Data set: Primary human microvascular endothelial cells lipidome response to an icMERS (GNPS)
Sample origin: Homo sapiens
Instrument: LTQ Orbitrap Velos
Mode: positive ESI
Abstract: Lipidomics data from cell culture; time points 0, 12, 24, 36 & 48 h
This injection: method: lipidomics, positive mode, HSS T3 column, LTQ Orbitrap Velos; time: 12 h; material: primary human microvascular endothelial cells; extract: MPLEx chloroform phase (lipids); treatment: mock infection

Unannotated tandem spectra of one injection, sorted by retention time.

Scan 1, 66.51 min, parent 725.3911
{333.3383, 28}
{340.0756, 31}
{351.3478, 100}
{364.2267, 25}
{365.2620, 15}
{594.6104, 10}
{669.6149, 16}
{706.6771, 17}
{707.7006, 54}
{708.4954, 57}

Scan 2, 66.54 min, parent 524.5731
{268.3196, 6}
{296.3568, 6}
{300.3551, 4}
{370.4225, 100}
{506.6148, 30}
{507.5750, 53}

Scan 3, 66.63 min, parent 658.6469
{264.2700, 52}
{282.2896, 5}
{292.3576, 2}
{628.7049, 14}
{640.6891, 100}
{641.6328, 3}

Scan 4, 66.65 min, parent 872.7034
{184.0225, 78}
{687.7077, 100}
{812.7996, 2}
{813.6630, 3}
{814.7102, 2}
{837.8667, 2}
{840.8921, 3}
{853.8521, 5}
{854.8333, 17}
{855.7918, 3}

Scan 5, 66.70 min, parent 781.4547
{340.0261, 17}
{389.4455, 42}
{407.4210, 100}
{762.3045, 2}
{763.6489, 9}
{764.5040, 23}

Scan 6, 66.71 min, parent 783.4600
{339.9470, 17}
{341.9951, 13}
{389.3983, 45}
{390.4227, 25}
{391.3871, 34}
{407.4294, 100}
{408.4437, 59}
{409.4170, 81}
{765.0258, 13}
{766.2336, 77}

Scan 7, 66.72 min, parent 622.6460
{267.2671, 28}
{295.2983, 2}
{296.3297, 1}
{300.3249, 2}
{310.3091, 2}
{323.3294, 32}
{356.3870, 2}
{593.6395, 1}
{604.6380, 4}
{622.6464, 100}

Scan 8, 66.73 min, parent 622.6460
{267.2822, 58}
{295.3091, 4}
{300.3271, 9}
{310.3523, 7}
{323.3935, 100}
{587.6889, 8}
{593.8251, 4}
{603.7677, 4}
{604.7354, 46}
{605.7215, 14}

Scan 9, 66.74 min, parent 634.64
{252.2678, 11}
{253.2712, 13}
{264.2675, 74}
{265.2708, 100}
{266.2838, 67}
{282.2780, 15}
{283.2812, 19}
{368.3872, 26}
{592.6364, 6}
{616.6346, 16}

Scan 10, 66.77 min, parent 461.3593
{83.0915, 8}
{99.1295, 46}
{141.1438, 77}
{149.1129, 11}
{155.1625, 67}
{289.1653, 100}
{303.2227, 71}
{307.2129, 43}
{321.2567, 32}
{443.3535, 26}

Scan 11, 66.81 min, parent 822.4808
{184.0323, 100}
{467.5405, 54}
{495.4720, 59}
{521.3940, 36}
{523.5152, 40}
{549.5272, 72}
{577.5143, 59}
{605.7521, 81}
{681.7734, 22}
{804.7393, 38}

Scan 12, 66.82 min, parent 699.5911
{269.2323, 6}
{357.2499, 48}
{375.2566, 15}
{385.3684, 3}
{429.2894, 100}
{429.9189, 2}
{447.3127, 2}
{681.5569, 54}

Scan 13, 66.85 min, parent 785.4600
{341.9797, 16}
{389.4467, 16}
{390.4496, 21}
{391.3821, 45}
{408.4500, 51}
{409.4973, 100}
{411.4324, 20}
{766.9330, 19}
{767.9203, 47}
{768.5730, 43}

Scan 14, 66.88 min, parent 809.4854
{184.1209, 62}
{419.3619, 29}
{475.3542, 24}
{667.7223, 52}
{668.7420, 70}
{752.6872, 19}
{753.6725, 100}
{790.9674, 57}
{791.8745, 72}
{792.6323, 22}

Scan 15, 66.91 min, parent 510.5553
{254.3176, 16}
{296.2993, 24}
{356.3483, 36}
{492.5724, 100}
{493.5825, 64}

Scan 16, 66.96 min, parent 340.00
{91.0078, 11}
{105.0235, 7}
{121.0185, 6}
{124.0221, 4}
{130.9908, 100}
{196.9822, 14}
{218.9840, 8}
{230.0200, 8}
{276.0414, 66}
{340.0031, 65}

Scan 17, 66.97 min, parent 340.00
{104.0938, 11}
{124.0626, 4}
{130.9996, 7}
{155.1994, 4}
{197.0797, 7}
{219.0465, 16}
{263.0051, 22}
{276.0370, 100}
{322.2307, 33}
{323.3115, 18}

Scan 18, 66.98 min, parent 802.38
{184.0255, 93}
{488.4161, 6}
{489.5007, 8}
{617.6060, 11}
{647.8057, 7}
{660.7284, 7}
{661.7155, 100}
{741.8127, 7}
{783.8241, 51}
{784.8644, 33}

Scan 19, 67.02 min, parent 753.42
{339.9603, 22}
{361.3333, 38}
{379.3540, 100}
{392.3217, 11}
{393.2792, 8}
{696.6212, 31}
{697.6176, 23}
{734.9584, 19}
{735.7717, 38}
{736.4559, 32}

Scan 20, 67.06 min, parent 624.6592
{267.2984, 22}
{268.2975, 19}
{300.3763, 51}
{323.3655, 19}
{356.4301, 100}
{357.3953, 11}
{589.6875, 13}
{605.7363, 15}
{606.7325, 41}
{607.6865, 18}

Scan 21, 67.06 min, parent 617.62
{95.0848, 35}
{109.1005, 55}
{111.1162, 24}
{113.0590, 40}
{123.1162, 59}
{137.1319, 46}
{151.1474, 42}
{155.1060, 29}
{599.6105, 27}
{617.6225, 100}

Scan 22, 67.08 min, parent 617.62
{281.2327, 11}
{323.2720, 12}
{351.3232, 11}
{365.2582, 15}
{379.3401, 11}
{393.3945, 11}
{407.3273, 12}
{449.3847, 11}
{477.4824, 11}
{599.5784, 100}

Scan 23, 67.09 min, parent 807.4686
{124.9991, 3}
{184.0725, 100}
{185.0760, 24}
{186.0768, 12}
{340.0032, 11}
{371.0453, 7}
{372.0493, 3}

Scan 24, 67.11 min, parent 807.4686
{184.0442, 32}
{185.0166, 8}
{339.9526, 15}
{370.9869, 15}
{433.4332, 12}
{594.1956, 7}
{622.2812, 7}
{751.5909, 7}
{788.7739, 10}
{790.3263, 100}

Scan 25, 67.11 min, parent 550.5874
{256.2626, 1}
{270.2777, 1}
{284.2936, 33}
{294.3140, 2}
{296.3299, 2}
{298.3092, 2}
{300.3250, 3}
{312.3250, 1}
{532.5807, 2}
{550.5875, 100}

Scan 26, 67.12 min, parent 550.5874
{256.2694, 4}
{270.2663, 3}
{284.3031, 100}
{284.9933, 3}
{300.3163, 10}
{312.3268, 5}
{340.3677, 3}
{531.5844, 3}
{532.6094, 14}
{533.5841, 4}

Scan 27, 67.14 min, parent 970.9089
{467.3615, 11}
{547.5730, 19}
{575.5590, 23}
{896.8950, 11}
{910.7133, 12}
{911.7762, 15}
{912.8549, 39}
{934.9880, 25}
{952.9363, 100}
{953.9515, 19}

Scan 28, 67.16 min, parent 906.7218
{184.0289, 100}
{615.5655, 7}
{620.6373, 9}
{633.4727, 7}
{765.9445, 18}
{846.8323, 7}
{855.9366, 9}
{871.9418, 15}
{888.9355, 28}
{889.8351, 11}

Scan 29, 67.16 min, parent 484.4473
{398.3396, 1}
{399.3472, 1}
{484.4478, 100}

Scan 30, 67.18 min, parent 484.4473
{428.4070, 82}
{467.3916, 100}
